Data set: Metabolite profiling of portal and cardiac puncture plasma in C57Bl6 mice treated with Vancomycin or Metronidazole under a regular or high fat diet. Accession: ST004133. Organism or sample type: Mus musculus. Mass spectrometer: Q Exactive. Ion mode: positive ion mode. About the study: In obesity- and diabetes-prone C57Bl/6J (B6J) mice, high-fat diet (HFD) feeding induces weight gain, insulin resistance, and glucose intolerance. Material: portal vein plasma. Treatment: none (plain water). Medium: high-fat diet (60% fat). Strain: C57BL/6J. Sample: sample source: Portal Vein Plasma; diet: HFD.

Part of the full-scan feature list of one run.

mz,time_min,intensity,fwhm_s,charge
130.060,4.21,5.0e5,23,-
441.327,4.21,2.2e5,10,2
507.861,4.21,1.7e5,3,-
176.091,4.22,2.5e5,6,-
271.090,4.22,4.7e5,9,-
480.833,4.22,2.8e5,8,-
194.065,4.23,1.1e6,13,1
503.865,4.23,4.3e5,6,-
288.111,4.23,2.5e5,7,-
130.158,4.23,1.2e6,13,-
444.054,4.23,1.0e6,31,-
442.056,4.23,3.9e5,31,-
719.051,4.23,3.7e5,32,-
146.055,4.23,3.0e5,5,-
395.044,4.23,2.3e5,30,-
86.096,4.23,1.8e5,1,-
501.867,4.23,1.8e5,5,-
189.061,4.24,3.8e5,17,-
123.007,4.24,3.3e5,3,-
133.085,4.24,2.8e5,11,-
104.045,4.24,2.6e5,6,-
234.132,4.24,1.9e5,7,-
177.038,4.24,1.8e6,8,-
282.152,4.24,1.5e6,7,-
218.064,4.24,8.7e5,8,1
158.080,4.24,7.7e5,7,1
497.057,4.24,5.7e5,32,-
247.116,4.24,5.6e5,8,-
144.065,4.24,4.4e5,11,-
148.038,4.24,4.1e5,8,-
503.048,4.24,3.1e5,30,-
212.075,4.24,2.5e5,7,-
495.060,4.24,2.1e5,30,-
216.085,4.24,1.2e6,13,1
310.183,4.24,9.9e5,7,-
448.048,4.24,7.0e5,31,-
204.085,4.24,6.9e5,11,-
501.051,4.24,5.9e5,33,-
391.050,4.24,4.1e5,31,-
85.039,4.24,2.2e5,11,-
170.969,4.24,1.8e5,14,-
95.012,4.25,6.2e5,7,-
298.094,4.25,2.1e5,8,-
328.134,4.25,2.0e5,7,-
166.049,4.25,1.6e6,3,1
202.070,4.25,9.3e5,9,1
499.054,4.25,7.5e5,31,-
196.125,4.25,5.1e5,12,1
113.023,4.25,4.8e5,7,-
216.122,4.25,3.5e5,8,-
180.101,4.25,2.5e5,7,-
283.156,4.25,1.6e5,7,-
248.093,4.26,3.4e5,8,1
229.105,4.26,2.8e5,8,-
131.033,4.26,1.9e5,7,-
446.051,4.27,1.1e6,32,-
200.010,4.27,2.8e5,7,-
150.054,4.27,2.2e5,7,-
715.057,4.27,1.5e6,31,-
184.059,4.27,9.8e5,12,-
200.054,4.27,3.8e5,8,-
264.088,4.27,2.7e5,8,-
146.055,4.27,1.8e5,2,-
179.044,4.28,4.4e5,8,-
397.923,4.28,2.6e5,8,-
85.028,4.28,8.6e5,10,1
217.103,4.28,6.1e5,7,1
286.101,4.28,3.4e5,10,-
198.075,4.28,2.7e5,9,-
164.037,4.28,2.7e5,10,-
136.038,4.28,2.5e5,7,-
209.054,4.28,1.5e6,9,-
166.049,4.28,1.4e6,4,-
154.060,4.28,5.9e5,10,-
212.148,4.28,3.7e5,12,-
123.007,4.28,3.5e5,4,-
250.986,4.28,2.9e5,13,-
374.090,4.28,2.0e5,7,-
155.044,4.29,6.2e5,7,1
393.047,4.29,4.1e5,30,-
713.060,4.30,1.8e6,32,-
186.075,4.30,6.4e5,10,-
210.058,4.30,1.7e5,9,-
336.050,4.30,8.3e5,31,-
154.068,4.30,6.3e5,6,1
179.039,4.30,5.8e5,28,-
285.045,4.30,5.6e5,28,-
177.042,4.30,5.2e5,28,-
287.042,4.30,4.0e5,30,-
711.063,4.31,1.6e6,33,-
717.054,4.31,8.3e5,32,-
709.066,4.31,7.8e5,31,-
389.053,4.31,1.9e5,29,-
450.045,4.31,2.8e5,31,-
138.054,4.32,7.5e5,9,-
168.064,4.32,3.2e5,9,-
152.070,4.32,2.0e5,7,1
166.085,4.33,2.0e5,7,-
340.044,4.33,1.3e6,30,-
342.041,4.33,5.5e5,30,-
286.074,4.33,5.3e5,8,1
554.053,4.35,1.8e5,24,-
130.158,4.35,1.2e6,6,-
118.085,4.36,3.5e5,5,-
707.069,4.36,2.0e5,30,-
338.047,4.37,1.7e6,30,-
158.044,4.37,3.8e5,10,-
283.048,4.37,3.5e5,30,-
463.339,4.37,2.3e5,8,-
222.147,4.38,2.7e5,6,-
181.036,4.38,1.6e5,29,-
492.361,4.40,2.0e5,8,2
285.080,4.40,1.7e5,11,-
253.163,4.40,5.2e5,7,1
153.040,4.40,2.6e5,10,-
270.189,4.40,2.3e5,6,1
712.061,4.40,1.8e5,28,-
130.158,4.41,1.4e6,3,-
173.066,4.41,5.1e5,6,1
263.101,4.41,4.7e5,11,-
261.088,4.41,3.4e5,27,-
552.057,4.41,2.1e5,25,-
83.060,4.41,3.7e5,10,-
302.068,4.42,5.1e5,9,-
74.096,4.42,2.2e6,11,-
553.055,4.42,1.7e5,22,-
74.096,4.43,2.1e6,1,-
328.230,4.43,3.5e5,7,1
121.071,4.45,1.2e6,2,-
121.071,4.48,1.5e6,4,1
102.066,4.48,1.4e6,6,1
274.120,4.48,3.8e5,6,1
474.203,4.48,3.6e5,4,-
93.036,4.48,2.1e6,3,1
214.154,4.49,2.1e5,4,1
208.132,4.49,1.8e5,5,-
386.272,4.50,2.0e5,10,-
130.158,4.50,1.8e6,6,-
130.049,4.50,7.4e5,4,-
74.096,4.51,2.6e6,3,-
127.038,4.51,3.5e5,17,-
140.053,4.51,2.9e5,6,-
239.116,4.52,2.6e5,3,1
302.068,4.52,6.0e5,11,1
74.096,4.53,2.9e6,5,-
550.625,4.53,2.3e5,3,1
485.353,4.54,2.0e5,9,-
83.060,4.55,6.9e5,6,-
188.091,4.55,2.6e5,11,-
514.374,4.55,2.0e5,8,-
79.021,4.56,5.7e5,10,-
456.332,4.56,1.7e5,8,-
74.096,4.59,2.8e6,1,-
144.981,4.59,2.9e5,15,-
130.158,4.59,2.3e6,6,-
176.054,4.59,9.3e5,6,-
134.044,4.59,4.2e5,6,-
148.060,4.59,2.1e5,9,-
158.044,4.60,3.9e5,6,-
130.049,4.61,1.6e6,6,-
190.070,4.61,2.0e6,8,1
83.060,4.61,7.5e5,3,-
220.018,4.61,5.1e5,7,-
172.059,4.61,4.9e5,9,1
163.059,4.62,4.2e5,12,-
140.106,4.63,5.6e5,11,-
171.185,4.63,2.6e5,12,-
122.096,4.63,2.4e5,10,-
204.085,4.63,2.0e5,6,-
360.360,4.63,1.8e5,7,1
305.301,4.63,3.7e5,8,1
333.332,4.63,2.4e5,6,-
275.067,4.63,2.6e5,5,-
137.045,4.63,2.4e5,5,-
203.051,4.63,2.2e5,10,-
515.312,4.63,2.2e5,3,-
118.049,4.64,5.5e5,5,-
276.072,4.64,3.9e5,8,-
228.267,4.64,2.1e5,9,1
146.979,4.64,1.9e5,13,-
706.145,4.64,1.9e5,5,1
75.099,4.64,1.8e5,12,-
304.297,4.64,1.6e6,8,-
332.328,4.64,9.3e5,8,-
83.060,4.64,7.5e5,3,1
76.039,4.64,3.4e5,5,-
127.038,4.65,5.1e5,10,1
186.221,4.65,3.7e5,8,-
262.072,4.65,2.4e5,23,-
285.088,4.65,3.9e5,10,1
162.075,4.65,3.7e5,12,-
368.422,4.66,1.8e5,6,1
180.086,4.66,8.9e5,10,1
145.049,4.66,6.4e5,12,-
102.127,4.67,9.0e5,15,-
262.178,4.67,5.1e5,14,1
261.129,4.67,2.5e5,5,1
143.153,4.67,1.9e5,23,-
240.150,4.67,1.8e5,5,-
130.158,4.67,3.0e6,6,1
80.020,4.67,2.0e6,1,-
496.269,4.67,1.2e6,3,1
97.028,4.67,2.8e5,11,-
714.058,4.68,2.1e5,30,-
514.280,4.69,7.5e5,4,-
522.283,4.69,3.5e5,2,-
500.301,4.70,2.5e6,3,1
531.306,4.70,1.4e6,4,-
154.016,4.70,2.0e5,1,-
126.021,4.70,2.6e6,2,-
339.287,4.70,6.9e5,2,-
282.277,4.70,6.5e5,2,-
462.264,4.71,2.8e6,2,1
482.292,4.71,2.2e6,2,1
226.036,4.71,1.3e6,2,-
538.277,4.71,9.4e5,3,-
168.031,4.71,1.9e6,2,-
558.288,4.71,3.1e5,1,-
157.032,4.72,2.6e6,1,-
594.308,4.72,1.4e6,2,1
157.027,4.72,2.1e6,3,-
160.015,4.72,7.6e5,2,-
640.078,4.72,4.4e5,2,-
139.053,4.72,4.0e5,5,-
561.352,4.73,1.8e6,2,1
168.064,4.73,9.7e5,4,-
300.199,4.74,8.6e5,1,-
161.026,4.75,1.3e6,1,-
259.073,4.75,1.2e6,2,-
239.147,4.76,2.9e6,5,-
160.016,4.76,1.1e6,4,-
640.060,4.77,5.0e5,4,-
160.076,4.77,3.9e5,11,-
101.003,4.78,1.9e6,6,-
160.018,4.79,9.9e5,5,-
161.026,4.79,9.0e5,2,-
498.284,4.79,4.6e5,2,-
256.174,4.79,1.1e6,3,-
139.053,4.79,3.3e5,1,-
516.296,4.80,2.1e6,3,-
151.095,4.80,4.8e5,3,-
79.012,4.81,2.8e6,2,-
157.029,4.81,2.4e6,2,-
83.016,4.81,9.0e5,5,-
80.557,4.81,3.6e5,1,-
159.958,4.81,3.1e5,3,-
79.005,4.82,1.3e6,2,-
79.003,4.82,1.1e6,3,-
79.033,4.82,1.8e6,4,-
79.014,4.83,2.0e6,3,-
616.171,4.83,1.1e6,2,-
79.002,4.83,1.6e6,6,-
79.013,4.84,2.5e6,5,-
79.030,4.84,1.9e6,5,-
151.060,4.84,8.0e5,2,-
78.946,4.84,3.2e5,2,-
157.029,4.84,1.3e6,1,-
300.199,4.84,4.3e5,3,-
204.055,4.85,1.2e6,7,-
244.077,4.85,3.8e5,3,-
79.029,4.85,2.5e6,5,-
79.040,4.85,1.4e6,4,-
640.082,4.85,7.8e5,4,-
256.173,4.86,2.8e5,3,-
157.029,4.86,8.0e5,2,-
161.026,4.86,6.6e5,1,-
151.061,4.87,3.7e5,3,-
160.020,4.88,5.8e5,3,-
383.113,4.88,3.3e5,2,-
151.095,4.88,2.6e5,2,-
386.143,4.89,4.9e5,5,-
137.045,4.90,1.6e6,4,-
271.090,4.91,1.2e6,7,-
181.089,4.91,1.1e6,9,-
366.098,4.91,5.0e5,2,-
640.074,4.92,3.7e5,3,-
239.147,4.93,6.4e5,2,-
500.280,4.93,5.0e5,1,-
199.099,4.95,2.3e6,8,-
146.052,4.95,4.3e5,1,-
640.067,4.96,3.3e5,2,-
538.278,4.96,1.9e6,5,1
163.059,4.96,2.1e6,10,-
518.290,4.96,2.9e5,3,-
155.052,4.97,3.1e5,1,-
99.043,4.97,3.1e5,5,-
127.038,4.98,2.1e6,8,-
162.075,4.98,1.1e6,11,-
366.098,4.98,5.0e5,3,-
204.055,4.98,1.5e6,8,-
360.147,4.98,5.8e5,3,-
144.065,4.98,4.8e5,8,-
160.017,4.98,2.3e5,5,-
97.028,4.99,1.8e6,6,-
325.110,4.99,2.4e5,3,-
109.028,4.99,6.3e5,4,-
410.048,4.99,2.5e5,1,-
126.021,4.99,2.1e5,2,-
154.049,5.00,2.4e6,5,-
651.528,5.00,5.3e5,3,1
177.065,5.00,3.1e5,4,-
205.056,5.00,2.8e5,3,-
365.102,5.00,2.7e5,2,-
136.038,5.00,1.4e6,5,-
625.513,5.00,1.1e6,4,1
204.085,5.00,3.7e5,5,-
344.079,5.00,2.8e5,2,-
653.544,5.00,2.1e5,2,-
408.305,5.00,1.8e5,3,-
640.076,5.00,1.8e5,4,-
629.537,5.01,2.1e6,4,-
227.149,5.02,4.4e5,4,-
144.981,5.02,5.4e5,6,-
623.497,5.02,2.5e5,3,-
613.513,5.03,2.3e5,3,1
583.320,5.03,1.8e5,3,-
81.025,5.03,9.8e5,2,-
341.303,5.04,2.0e5,1,-
81.014,5.04,1.9e5,5,-
599.499,5.05,2.4e6,3,1
235.091,5.05,2.7e5,5,-
481.278,5.05,3.9e5,3,-
551.392,5.05,2.2e5,3,2
580.411,5.05,1.6e5,1,-
630.544,5.05,4.7e5,6,1
538.278,5.05,2.3e5,3,-
100.075,5.05,2.3e5,2,-
360.162,5.05,1.8e5,1,-
275.991,5.06,2.7e5,6,-
74.096,5.06,1.4e6,3,-
522.370,5.06,2.1e5,6,-
383.113,5.07,2.5e5,5,-
601.515,5.08,9.4e5,3,1
474.324,5.08,3.1e5,4,1
81.025,5.08,8.2e5,4,-
466.172,5.08,1.9e5,2,-
660.465,5.08,1.8e5,4,-
152.056,5.09,4.1e5,4,-
118.064,5.09,3.1e5,42,-
223.987,5.09,2.5e5,2,-
602.926,5.09,1.9e5,8,-
157.071,5.09,1.9e5,4,-
268.102,5.09,2.6e6,5,1
168.122,5.10,1.7e5,61,-
575.499,5.10,1.7e6,3,1
631.945,5.10,2.2e5,5,-
577.515,5.11,3.4e5,4,-
602.424,5.11,3.1e5,7,-
74.096,5.11,1.9e6,3,-
190.106,5.11,2.2e5,8,-
240.150,5.11,1.9e5,17,-
631.444,5.12,2.2e5,5,-
196.125,5.12,1.9e5,35,-
83.060,5.12,9.3e5,30,-
172.096,5.12,1.8e5,4,-
391.098,5.13,8.1e5,4,1
307.024,5.13,4.6e5,5,-
390.102,5.13,2.5e5,4,-
202.052,5.13,2.3e5,5,-
306.027,5.13,1.7e5,3,-
416.282,5.14,3.3e5,7,1
74.096,5.15,2.3e6,2,-
301.202,5.15,3.4e5,7,-
284.204,5.15,4.2e5,15,-
219.025,5.15,3.3e5,10,-
263.072,5.16,9.1e5,10,1
226.127,5.16,3.9e5,6,-
328.230,5.17,3.5e5,7,-
74.096,5.17,2.5e6,1,-
283.173,5.17,1.0e6,8,1
256.173,5.17,6.5e5,20,-
682.477,5.17,2.0e5,4,2
239.147,5.18,1.4e6,23,-
573.404,5.18,3.2e5,7,2
298.112,5.19,1.4e6,6,1
300.199,5.20,2.2e6,8,-
320.094,5.20,5.1e5,5,-
166.071,5.20,5.0e5,5,-
358.240,5.20,2.4e5,6,1
305.154,5.20,2.0e5,5,-
653.959,5.20,1.8e5,8,2
280.148,5.20,1.8e6,7,-
81.025,5.20,4.2e5,2,-
103.050,5.22,5.9e5,8,-
240.179,5.22,3.6e5,66,-
281.151,5.22,2.2e5,6,-
259.077,5.22,2.5e5,9,-
85.039,5.23,2.3e5,25,-
653.457,5.23,2.5e5,6,-
544.384,5.23,2.5e5,8,2
624.938,5.23,2.3e5,8,-
235.091,5.24,5.2e5,7,-
81.025,5.24,3.3e5,1,-
120.047,5.25,5.7e5,15,-
273.046,5.26,1.1e6,8,-
130.158,5.26,8.9e5,14,-
238.092,5.26,4.6e5,6,1
81.025,5.26,3.5e5,1,-
260.073,5.27,8.4e5,11,1
624.437,5.27,3.0e5,7,-
